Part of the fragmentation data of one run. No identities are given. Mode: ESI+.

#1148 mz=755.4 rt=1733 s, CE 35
masses = [379.3, 399.1, 512.2, 530.3, 609.5, 610.5, 627.3, 736.9, 737.7, 738.5]
heights = [6, 31, 12, 5, 5, 9, 100, 7, 18, 36]

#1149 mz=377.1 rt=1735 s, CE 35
masses = [245.1, 262.0, 318.2, 342.2, 359.0, 360.0]
heights = [9, 55, 7, 32, 100, 55]

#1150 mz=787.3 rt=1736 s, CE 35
masses = [431.1, 491.1, 509.3, 525.1, 526.2, 543.2, 544.2, 672.5, 673.4, 690.2, 735.5, 742.2, 743.3, 751.2, 752.2, 768.6, 769.4, 770.4]
heights = [11, 11, 12, 16, 11, 12, 60, 14, 10, 10, 13, 28, 16, 21, 37, 39, 100, 57]

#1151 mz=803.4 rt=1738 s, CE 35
masses = [391.1, 395.1, 545.3, 555.1, 573.2, 670.5, 688.3, 689.0, 743.6, 757.1, 759.0, 765.1, 766.8, 767.7, 782.9, 784.5, 785.2, 786.3]
heights = [32, 10, 13, 22, 58, 9, 11, 24, 10, 11, 9, 9, 22, 12, 17, 45, 100, 20]

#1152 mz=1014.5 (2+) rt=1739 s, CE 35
masses = [508.4, 525.5, 638.4, 751.2, 765.8, 899.6, 960.1, 961.1, 974.0, 977.9, 982.5, 984.2, 992.9, 993.6, 995.5, 996.5, 997.3, 1530.8]
heights = [12, 6, 7, 6, 6, 11, 9, 14, 39, 6, 21, 10, 100, 32, 19, 24, 12, 16]

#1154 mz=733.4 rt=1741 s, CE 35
masses = [226.2, 234.0, 244.1, 245.1, 262.1, 342.1, 357.2, 359.0, 360.2, 377.1, 462.2, 472.2, 490.1, 619.3, 698.3, 714.8, 715.6, 716.5]
heights = [12, 5, 51, 26, 49, 11, 19, 21, 9, 100, 15, 12, 28, 6, 8, 5, 17, 59]

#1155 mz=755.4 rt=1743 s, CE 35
masses = [379.3, 399.2, 512.3, 530.3, 609.5, 610.4, 627.3, 737.5, 738.4]
heights = [5, 31, 8, 4, 6, 9, 100, 17, 38]

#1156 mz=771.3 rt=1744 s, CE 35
masses = [272.1, 493.4, 500.4, 528.2, 625.2, 626.2, 643.3, 656.8, 670.3, 671.4, 687.4, 688.4, 735.0, 736.4, 737.4, 752.3, 753.3, 754.3]
heights = [6, 19, 23, 40, 8, 5, 52, 5, 28, 6, 32, 10, 5, 14, 6, 10, 45, 100]

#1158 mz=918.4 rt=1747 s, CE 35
masses = [346.3, 395.1, 464.2, 488.2, 506.1, 545.2, 555.1, 573.3, 676.2, 798.5, 882.1, 886.4, 887.1, 895.7, 896.6, 899.6, 900.5, 901.7]
heights = [29, 13, 12, 15, 76, 15, 32, 45, 15, 13, 16, 23, 39, 100, 28, 38, 78, 12]

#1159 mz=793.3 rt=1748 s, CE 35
masses = [471.4, 515.2, 758.5, 775.2, 776.3]
heights = [7, 22, 4, 19, 100]

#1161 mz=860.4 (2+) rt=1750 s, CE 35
masses = [272.1, 670.3, 798.4, 816.2, 824.3, 842.0, 843.1, 945.5, 1073.5, 1202.6, 1203.6, 1331.6, 1332.7, 1444.7, 1448.7, 1449.8, 1573.9, 1574.9]
heights = [37, 40, 54, 38, 41, 69, 31, 45, 36, 64, 28, 66, 36, 41, 100, 66, 70, 27]

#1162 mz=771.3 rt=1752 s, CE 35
masses = [475.2, 493.3, 500.3, 528.3, 625.3, 642.6, 643.4, 670.4, 671.4, 687.4, 688.4, 734.6, 735.5, 736.4, 737.3, 752.7, 753.5, 754.4]
heights = [7, 29, 25, 40, 6, 8, 46, 17, 8, 23, 8, 6, 8, 16, 6, 17, 46, 100]

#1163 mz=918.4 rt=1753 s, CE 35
masses = [346.2, 395.2, 488.2, 506.2, 545.2, 555.3, 573.2, 676.3, 801.4, 802.4, 882.0, 886.5, 887.5, 895.4, 896.2, 897.1, 899.3, 900.3]
heights = [27, 15, 17, 80, 16, 33, 39, 15, 12, 11, 23, 24, 16, 27, 48, 15, 19, 100]

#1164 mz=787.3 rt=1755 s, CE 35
masses = [431.1, 508.4, 525.1, 526.2, 543.3, 544.3, 655.2, 672.3, 673.2, 690.3, 735.3, 742.4, 743.4, 751.3, 752.3, 768.6, 769.3, 770.3]
heights = [11, 10, 15, 11, 17, 68, 10, 11, 19, 11, 10, 29, 31, 18, 41, 46, 100, 66]

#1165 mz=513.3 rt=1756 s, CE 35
masses = [183.1, 255.1, 272.1, 298.1, 398.7, 399.4, 418.9, 426.2, 452.2, 453.2, 469.1, 470.2, 477.0, 484.4, 492.9, 494.2, 495.0, 496.3]
heights = [11, 19, 49, 28, 14, 8, 14, 12, 8, 8, 18, 69, 15, 7, 11, 9, 100, 39]

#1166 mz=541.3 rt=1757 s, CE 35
masses = [272.2, 427.1, 447.0, 447.9, 452.4, 469.3, 470.5, 479.2, 480.1, 495.2, 497.2, 504.9, 512.7, 513.3, 521.0, 522.4, 523.1, 524.2]
heights = [19, 8, 11, 7, 5, 18, 5, 7, 5, 6, 96, 10, 20, 66, 12, 18, 100, 33]

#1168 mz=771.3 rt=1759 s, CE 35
masses = [475.3, 493.2, 500.3, 528.3, 625.3, 626.3, 643.2, 656.7, 670.3, 671.4, 687.4, 688.4, 735.1, 736.3, 737.4, 752.6, 753.4, 754.5]
heights = [5, 20, 28, 41, 4, 4, 52, 6, 13, 5, 16, 5, 7, 15, 6, 16, 37, 100]

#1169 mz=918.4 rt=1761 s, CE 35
masses = [346.1, 367.2, 488.2, 506.2, 545.3, 555.1, 573.1, 785.3, 803.6, 871.7, 882.1, 886.5, 887.6, 895.7, 896.4, 898.0, 899.7, 900.5]
heights = [34, 12, 22, 100, 23, 36, 48, 17, 14, 12, 23, 20, 18, 55, 19, 15, 62, 40]

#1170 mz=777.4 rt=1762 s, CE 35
masses = [401.3, 481.4, 499.4, 515.1, 517.2, 534.3, 649.2, 662.9, 730.9, 740.5, 741.4, 742.4, 757.3, 758.8, 759.6, 760.5]
heights = [44, 4, 10, 5, 4, 12, 10, 10, 4, 7, 5, 9, 100, 56, 46, 55]

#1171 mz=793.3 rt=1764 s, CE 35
masses = [471.4, 515.2, 678.8, 758.3, 774.7, 776.2]
heights = [5, 17, 5, 6, 16, 100]

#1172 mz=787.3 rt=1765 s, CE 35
masses = [431.2, 491.2, 508.4, 509.3, 526.2, 543.2, 544.2, 673.0, 690.3, 735.4, 742.3, 743.3, 751.3, 752.3, 768.2, 768.9, 769.5, 770.4]
heights = [10, 15, 12, 12, 11, 11, 78, 16, 10, 13, 35, 35, 22, 43, 11, 77, 100, 73]

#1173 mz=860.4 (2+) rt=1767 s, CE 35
masses = [670.5, 745.6, 798.5, 814.1, 816.2, 824.2, 841.5, 842.3, 843.2, 945.4, 1073.6, 1202.6, 1331.7, 1444.7, 1445.6, 1448.7, 1449.8, 1573.7]
heights = [34, 44, 29, 30, 81, 96, 67, 67, 45, 34, 39, 40, 40, 40, 29, 100, 42, 42]

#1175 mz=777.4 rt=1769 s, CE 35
masses = [401.2, 421.0, 480.9, 499.3, 506.2, 515.2, 534.2, 649.3, 662.8, 718.5, 730.7, 732.5, 740.9, 742.2, 757.4, 758.5, 759.3, 760.4]
heights = [49, 5, 5, 13, 5, 9, 16, 13, 11, 6, 7, 6, 14, 16, 100, 24, 70, 83]

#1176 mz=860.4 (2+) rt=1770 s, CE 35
masses = [272.1, 670.3, 746.6, 816.4, 824.3, 825.3, 842.1, 842.9, 843.5, 1073.6, 1202.7, 1331.6, 1332.6, 1444.5, 1448.8, 1449.7, 1573.9, 1574.9]
heights = [18, 22, 35, 27, 32, 100, 72, 31, 39, 21, 32, 28, 24, 25, 55, 31, 32, 23]

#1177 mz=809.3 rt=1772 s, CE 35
masses = [503.2, 531.3, 695.0, 696.0, 750.2, 764.3, 765.3, 772.7, 773.7, 774.4, 790.5, 791.3, 792.3]
heights = [10, 5, 13, 4, 20, 25, 16, 7, 4, 10, 21, 45, 100]

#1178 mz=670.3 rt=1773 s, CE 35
masses = [272.2, 497.2, 513.4, 541.3, 554.9, 556.0, 576.0, 576.9, 610.6, 623.5, 625.5, 626.3, 634.0, 642.4, 650.0, 651.1, 652.1, 653.2]
heights = [9, 7, 10, 45, 6, 23, 7, 6, 8, 7, 9, 17, 20, 24, 9, 11, 100, 23]

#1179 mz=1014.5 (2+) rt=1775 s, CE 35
masses = [537.3, 815.3, 871.3, 943.5, 961.0, 961.7, 974.3, 975.2, 982.8, 984.1, 992.9, 993.6, 994.2, 996.0, 997.1, 1072.6, 1530.7, 1531.6]
heights = [6, 6, 5, 7, 15, 7, 44, 12, 30, 20, 100, 77, 10, 13, 26, 5, 12, 8]

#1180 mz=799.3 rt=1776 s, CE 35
masses = [521.3, 670.4, 684.8, 704.9, 752.5, 754.4, 755.2, 762.5, 763.4, 767.8, 770.4, 771.3, 779.3, 780.1, 780.8, 781.6, 782.5, 789.3]
heights = [18, 17, 21, 6, 11, 7, 7, 19, 13, 6, 14, 10, 100, 12, 63, 57, 48, 7]

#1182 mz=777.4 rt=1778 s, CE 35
masses = [401.2, 421.2, 481.2, 506.3, 515.3, 516.3, 534.2, 649.4, 663.0, 715.2, 730.7, 733.1, 740.7, 742.5, 757.4, 758.5, 759.4, 760.4]
heights = [52, 8, 5, 7, 5, 5, 15, 13, 15, 5, 5, 6, 16, 10, 100, 38, 65, 80]

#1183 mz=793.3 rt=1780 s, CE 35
masses = [471.4, 515.2, 678.9, 757.0, 758.2, 759.3, 774.6, 775.7, 776.4]
heights = [10, 25, 10, 9, 7, 4, 22, 38, 100]

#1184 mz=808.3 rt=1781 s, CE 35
masses = [503.2, 531.3, 547.4, 694.6, 695.4, 721.4, 750.3, 762.8, 764.3, 765.3, 772.6, 773.3, 774.3, 775.2, 789.0, 790.4, 791.3, 792.4]
heights = [8, 6, 4, 15, 6, 4, 19, 6, 27, 18, 5, 9, 10, 5, 4, 19, 52, 100]

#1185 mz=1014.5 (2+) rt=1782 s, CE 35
masses = [961.1, 961.7, 974.0, 974.8, 982.5, 983.1, 984.5, 993.3, 996.6, 997.3, 1530.8]
heights = [10, 4, 19, 4, 9, 5, 7, 100, 9, 5, 9]

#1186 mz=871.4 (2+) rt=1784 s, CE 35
masses = [757.1, 798.7, 807.5, 808.2, 812.9, 814.3, 817.1, 824.8, 826.8, 834.6, 835.3, 850.3, 852.3, 853.0, 853.6, 1342.7, 1470.7, 1471.7]
heights = [50, 43, 100, 16, 13, 20, 14, 25, 16, 33, 21, 18, 34, 63, 52, 16, 47, 28]

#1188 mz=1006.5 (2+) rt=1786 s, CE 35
masses = [521.3, 758.0, 799.4, 927.5, 976.3, 985.1, 989.0, 1314.6, 1514.7]
heights = [6, 4, 6, 4, 12, 100, 6, 4, 15]

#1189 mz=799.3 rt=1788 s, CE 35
masses = [503.3, 504.4, 521.3, 779.3, 780.6, 781.4, 782.4]
heights = [6, 5, 100, 11, 9, 15, 18]

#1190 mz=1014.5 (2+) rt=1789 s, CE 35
masses = [521.3, 815.3, 871.3, 883.6, 884.6, 924.5, 961.3, 974.2, 975.0, 982.7, 984.0, 993.0, 993.6, 995.9, 996.7, 997.6, 1530.7, 1625.9]
heights = [8, 6, 5, 12, 7, 5, 23, 26, 6, 12, 100, 92, 58, 6, 51, 13, 11, 5]

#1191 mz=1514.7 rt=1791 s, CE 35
masses = [521.3, 522.4, 927.5, 928.4, 1038.5, 1056.5, 1057.7, 1167.6, 1185.6, 1186.5, 1358.6, 1454.8, 1479.0, 1479.8, 1484.8, 1496.7, 1497.7, 1498.8]
heights = [100, 15, 56, 19, 17, 40, 20, 22, 49, 22, 16, 18, 19, 30, 24, 90, 100, 27]

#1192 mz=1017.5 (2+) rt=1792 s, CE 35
masses = [477.3, 521.3, 978.7, 987.3, 991.4, 996.2, 1000.3, 1470.7, 1496.7, 1497.7, 1514.7]
heights = [6, 10, 6, 14, 4, 100, 17, 4, 9, 4, 5]

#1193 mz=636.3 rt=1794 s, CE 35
masses = [503.2, 521.4, 617.5, 618.4, 619.4]
heights = [5, 100, 6, 15, 15]

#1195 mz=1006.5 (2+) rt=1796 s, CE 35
masses = [521.3, 758.1, 799.4, 876.7, 976.1, 976.7, 985.2, 1514.7, 1515.7]
heights = [6, 4, 4, 5, 6, 6, 100, 10, 6]

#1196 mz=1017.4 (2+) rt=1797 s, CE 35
masses = [477.2, 521.3, 978.3, 979.2, 987.0, 987.7, 990.9, 996.0, 996.6, 999.5, 1000.1, 1000.8, 1470.6, 1496.6, 1497.7, 1513.7, 1514.7, 1540.8]
heights = [12, 18, 10, 5, 16, 17, 4, 94, 100, 10, 14, 15, 6, 16, 9, 6, 8, 5]

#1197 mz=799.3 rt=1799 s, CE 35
masses = [503.3, 504.3, 521.3, 779.3, 780.4, 781.3, 782.4]
heights = [6, 5, 100, 14, 8, 20, 17]

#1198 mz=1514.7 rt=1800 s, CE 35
masses = [521.3, 861.5, 909.4, 927.6, 994.4, 1038.5, 1056.6, 1167.7, 1185.5, 1340.1, 1436.4, 1454.8, 1470.6, 1478.9, 1479.8, 1484.9, 1496.6, 1497.6]
heights = [70, 13, 7, 58, 11, 12, 34, 12, 42, 13, 10, 25, 9, 8, 22, 22, 100, 37]

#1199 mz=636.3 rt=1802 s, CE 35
masses = [504.3, 508.5, 521.3, 599.9, 617.3, 618.2, 619.3]
heights = [4, 4, 100, 6, 7, 29, 19]

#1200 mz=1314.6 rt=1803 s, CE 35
masses = [521.3, 927.6, 1056.6, 1185.6, 1278.6, 1279.6, 1295.9, 1296.7, 1297.6]
heights = [17, 8, 12, 5, 7, 6, 12, 100, 9]

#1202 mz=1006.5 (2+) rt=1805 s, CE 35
masses = [521.3, 758.1, 799.4, 976.3, 985.2, 988.9, 1514.7, 1515.7]
heights = [6, 5, 4, 12, 100, 4, 10, 5]

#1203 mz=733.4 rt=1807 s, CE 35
masses = [226.1, 244.1, 245.2, 262.1, 342.0, 357.2, 359.2, 360.2, 377.2, 462.1, 472.2, 490.2, 618.9, 697.0, 698.3, 714.7, 715.6, 716.4]
heights = [13, 46, 23, 54, 10, 16, 22, 9, 100, 18, 15, 27, 11, 9, 10, 37, 27, 64]

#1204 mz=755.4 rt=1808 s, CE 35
masses = [327.3, 379.4, 399.1, 512.2, 609.5, 610.4, 627.3, 640.9, 718.9, 720.5, 736.4, 737.3, 738.3]
heights = [4, 6, 28, 10, 4, 11, 100, 5, 5, 4, 9, 27, 43]

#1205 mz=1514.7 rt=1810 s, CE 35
masses = [521.3, 927.5, 1038.6, 1056.6, 1167.5, 1185.6, 1322.6, 1358.6, 1454.5, 1470.6, 1477.7, 1479.2, 1480.2, 1481.0, 1484.7, 1496.1, 1496.8, 1497.8]
heights = [100, 47, 17, 40, 15, 40, 17, 15, 15, 18, 21, 35, 27, 15, 31, 54, 90, 43]

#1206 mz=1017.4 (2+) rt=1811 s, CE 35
masses = [477.3, 521.3, 978.8, 986.9, 987.7, 991.3, 996.2, 997.1, 999.3, 1000.1, 1000.7, 1496.6, 1497.7, 1514.7]
heights = [6, 13, 5, 7, 10, 4, 100, 12, 8, 12, 9, 10, 6, 5]

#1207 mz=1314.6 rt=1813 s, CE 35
masses = [521.2, 927.6, 1056.6, 1271.8, 1278.7, 1296.5, 1297.6]
heights = [17, 9, 9, 4, 9, 100, 9]

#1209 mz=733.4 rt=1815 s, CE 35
masses = [226.2, 244.1, 245.1, 262.1, 342.1, 357.3, 359.2, 360.1, 377.2, 462.1, 472.2, 490.3, 618.9, 697.0, 698.4, 714.7, 715.6, 716.5]
heights = [8, 52, 31, 55, 12, 22, 24, 13, 100, 16, 13, 31, 13, 14, 9, 29, 48, 73]

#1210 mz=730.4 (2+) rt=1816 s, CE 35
masses = [414.3, 584.4, 632.3, 645.6, 674.0, 711.2, 711.9, 712.7, 713.5, 828.5, 876.5, 877.6, 975.5, 1046.5, 1047.5, 1161.6, 1162.5, 1256.6]
heights = [24, 54, 35, 78, 31, 23, 53, 69, 25, 27, 100, 31, 64, 71, 29, 68, 34, 35]

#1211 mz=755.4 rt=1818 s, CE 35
masses = [379.3, 399.1, 512.5, 530.1, 610.4, 627.3, 640.8, 718.9, 736.8, 737.7, 738.6]
heights = [5, 25, 8, 4, 11, 100, 7, 7, 21, 20, 27]

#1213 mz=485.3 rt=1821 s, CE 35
masses = [315.2, 357.1, 370.3, 371.0, 388.9, 390.9, 396.3, 400.3, 408.9, 422.8, 441.1, 448.9, 457.1, 465.0, 466.5, 467.1, 468.1, 475.2]
heights = [11, 5, 19, 9, 5, 10, 63, 15, 6, 8, 10, 13, 8, 10, 27, 100, 26, 6]

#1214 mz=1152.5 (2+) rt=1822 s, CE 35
masses = [845.1, 860.4, 861.5, 864.8, 1048.6, 1065.9, 1070.5, 1074.9, 1079.0, 1079.8, 1134.4, 1173.9, 1270.7, 1271.6, 1288.7, 1289.6, 1444.7, 1445.5]
heights = [30, 100, 34, 33, 21, 34, 31, 47, 74, 72, 40, 28, 37, 27, 40, 25, 27, 22]

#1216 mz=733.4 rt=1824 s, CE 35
masses = [226.2, 244.1, 245.2, 262.0, 342.2, 357.3, 359.2, 360.1, 377.1, 462.2, 472.3, 490.3, 618.8, 697.2, 703.3, 714.8, 715.8, 716.5]
heights = [11, 39, 26, 59, 11, 20, 20, 8, 100, 17, 13, 24, 10, 11, 10, 61, 39, 47]

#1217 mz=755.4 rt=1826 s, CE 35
masses = [379.4, 399.1, 512.4, 609.6, 610.4, 618.6, 627.3, 640.8, 718.6, 736.7, 737.4, 738.5]
heights = [6, 34, 9, 5, 9, 4, 100, 6, 4, 23, 17, 41]

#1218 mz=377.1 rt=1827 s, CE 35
masses = [245.0, 262.1, 263.1, 264.0, 281.0, 318.1, 331.1, 332.9, 340.9, 342.1, 359.0, 360.1]
heights = [5, 27, 24, 6, 5, 6, 9, 5, 5, 16, 100, 31]

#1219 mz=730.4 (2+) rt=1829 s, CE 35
masses = [584.3, 615.9, 632.2, 635.8, 636.8, 645.7, 683.8, 685.5, 693.8, 695.0, 711.3, 712.0, 713.0, 876.5, 975.6, 1046.6, 1161.6, 1256.7]
heights = [16, 36, 20, 19, 15, 35, 21, 17, 25, 16, 49, 100, 69, 48, 21, 29, 33, 18]

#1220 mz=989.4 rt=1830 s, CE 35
masses = [373.2, 417.2, 488.2, 545.5, 555.4, 573.1, 577.2, 747.4, 874.7, 875.5, 900.1, 925.0, 925.9, 942.8, 953.0, 967.6, 970.8, 971.6]
heights = [12, 34, 16, 11, 15, 27, 64, 18, 12, 12, 13, 13, 18, 19, 20, 18, 100, 51]

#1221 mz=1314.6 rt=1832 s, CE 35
masses = [521.3, 927.5, 1056.4, 1185.6, 1271.5, 1278.2, 1296.6]
heights = [14, 7, 7, 4, 5, 4, 100]

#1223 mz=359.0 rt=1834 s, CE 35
masses = [229.1, 245.1, 264.8, 270.0, 273.0, 315.1, 318.0, 323.0, 338.9, 340.4, 341.1, 342.1, 359.0]
heights = [5, 5, 6, 5, 6, 6, 6, 6, 8, 38, 100, 17, 9]

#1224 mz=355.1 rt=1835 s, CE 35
masses = [261.0, 267.0, 285.0, 311.1, 319.1, 327.0, 336.3, 337.0, 337.9, 339.1, 354.7]
heights = [4, 100, 14, 7, 4, 4, 15, 53, 4, 5, 6]

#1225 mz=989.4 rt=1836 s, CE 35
masses = [412.4, 417.2, 488.3, 555.1, 573.3, 577.3, 875.0, 900.2, 926.3, 929.2, 943.7, 953.1, 953.7, 967.1, 969.0, 970.7, 971.6, 972.6]
heights = [18, 50, 27, 14, 23, 95, 29, 29, 16, 18, 14, 29, 26, 14, 15, 100, 92, 18]

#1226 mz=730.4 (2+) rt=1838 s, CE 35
masses = [615.7, 645.5, 674.2, 683.9, 685.9, 693.7, 694.5, 699.4, 709.7, 711.1, 712.0, 713.3, 721.2, 828.4, 876.4, 975.2, 1046.5, 1161.7]
heights = [21, 15, 19, 20, 14, 23, 11, 12, 16, 16, 100, 35, 12, 12, 28, 14, 16, 15]

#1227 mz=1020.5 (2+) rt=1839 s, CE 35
masses = [549.3, 772.2, 898.5, 905.7, 976.0, 983.6, 988.5, 989.2, 990.2, 992.9, 997.9, 999.0, 999.7, 1000.5, 1001.3, 1002.0, 1003.0, 1542.7]
heights = [4, 8, 5, 5, 5, 5, 4, 9, 11, 7, 29, 100, 21, 5, 10, 42, 7, 9]

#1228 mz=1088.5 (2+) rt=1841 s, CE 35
masses = [731.5, 965.3, 973.7, 1000.9, 1021.7, 1030.6, 1039.3, 1042.4, 1043.7, 1066.0, 1069.6, 1070.6, 1113.5, 1173.6, 1270.7, 1271.6, 1288.6, 1427.2]
heights = [74, 19, 31, 26, 34, 35, 18, 18, 18, 33, 100, 55, 21, 19, 30, 32, 29, 19]

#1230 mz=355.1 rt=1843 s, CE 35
masses = [260.9, 267.0, 284.9, 309.0, 319.1, 327.2, 336.3, 337.0, 338.0, 339.2, 354.9]
heights = [5, 100, 17, 4, 5, 6, 11, 56, 5, 5, 8]

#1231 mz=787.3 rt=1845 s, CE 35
masses = [509.3, 525.4, 544.3, 672.5, 673.2, 708.1, 740.8, 741.7, 742.5, 743.4, 751.0, 752.3, 757.5, 767.0, 768.3, 769.3, 770.6, 777.9]
heights = [7, 7, 26, 10, 19, 7, 12, 8, 11, 11, 11, 22, 7, 13, 21, 100, 8, 9]

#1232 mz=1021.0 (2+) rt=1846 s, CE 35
masses = [877.7, 890.5, 899.2, 941.4, 976.4, 985.0, 985.6, 988.9, 989.7, 990.6, 998.0, 999.0, 999.7, 1002.4, 1003.3, 1004.6, 1542.6, 1543.7]
heights = [8, 21, 6, 6, 28, 66, 37, 10, 13, 16, 19, 100, 80, 37, 14, 23, 11, 14]

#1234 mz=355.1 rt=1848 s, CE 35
masses = [266.4, 267.0, 284.8, 309.1, 310.4, 311.3, 312.5, 313.7, 326.2, 327.1, 336.3, 337.0, 338.0, 339.1, 354.9]
heights = [6, 100, 17, 5, 5, 5, 4, 5, 4, 6, 17, 64, 7, 7, 8]

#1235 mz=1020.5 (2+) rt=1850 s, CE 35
masses = [976.3, 983.9, 985.1, 998.0, 999.2, 1002.1, 1514.7]
heights = [9, 5, 100, 20, 21, 14, 8]

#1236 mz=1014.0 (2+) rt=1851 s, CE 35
masses = [521.2, 883.8, 893.0, 923.6, 954.3, 974.2, 974.9, 978.2, 982.6, 983.6, 992.3, 993.3, 995.6, 996.5, 997.3, 1528.8, 1529.9, 1530.8]
heights = [10, 8, 4, 5, 4, 8, 4, 4, 17, 36, 100, 52, 24, 21, 5, 8, 7, 7]

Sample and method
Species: Homo sapiens
MS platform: Thermo LTQ XL
Study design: In-gel proteomic characterization of pooled exercise-induced sweat to deepen coverage of the sweat protein content. Pooled sweat was separated on two SDS-PAGE gels with different loading (peptide-based vs protein-based), and gel slices were analysed.
Sample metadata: treatment: exercise on treadmill; method: gel loaded with 175ug_Peptide; fraction: gel slice 6; material: sweat; chromatography: Reversed phase; Easy-Spray PepMap 50µm x 150µm, 100Å, 2µm
Project: The in-gel proteomic characterization of exercise-induced sweat - (part III)
